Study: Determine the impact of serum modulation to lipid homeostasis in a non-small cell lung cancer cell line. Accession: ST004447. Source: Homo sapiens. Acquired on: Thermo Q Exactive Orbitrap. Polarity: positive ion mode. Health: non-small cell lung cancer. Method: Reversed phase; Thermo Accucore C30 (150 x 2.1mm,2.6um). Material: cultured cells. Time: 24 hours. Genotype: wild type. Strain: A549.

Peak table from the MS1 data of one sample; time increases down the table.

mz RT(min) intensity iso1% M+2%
382.044 18.98 7.2e4 - -
582.207 18.98 6.9e4 - -
283.030 18.98 6.8e4 - -
519.138 18.98 6.7e4 - -
336.201 18.98 6.7e4 - -
262.165 18.98 6.5e4 - -
834.597 18.99 1.8e5 - -
557.408 18.99 7.1e4 - -
824.658 19.00 1.4e5 - -
750.611 19.00 7.0e4 - -
796.582 19.01 2.4e5 - -
732.621 19.01 1.6e5 - -
844.652 19.01 1.3e5 - -
792.588 19.01 1.2e5 - -
794.570 19.01 1.1e5 - -
754.624 19.01 9.2e4 - -
908.234 19.01 8.2e4 - -
758.569 19.02 1.9e5 - -
767.575 19.02 1.8e5 - -
773.579 19.02 1.6e5 - -
759.569 19.02 1.5e5 - -
754.535 19.02 7.2e4 - -
712.234 19.02 7.0e4 - -
589.566 19.02 2.1e5 33 -
773.613 19.02 1.8e5 - -
434.169 19.02 9.7e4 - -
497.259 19.02 9.4e4 - -
403.232 19.02 7.3e4 - -
327.141 19.02 7.2e4 - -
748.605 19.03 1.9e5 - -
652.660 19.03 1.7e5 52 -
755.628 19.03 7.7e4 - -
882.277 19.04 1.8e5 50 -
756.631 19.04 1.1e5 - -
700.572 19.04 1.0e5 - -
322.185 19.04 1.0e5 - -
726.530 19.04 9.1e4 - -
336.326 19.04 7.0e4 - -
713.580 19.05 2.8e5 - -
715.587 19.05 2.7e5 43 60
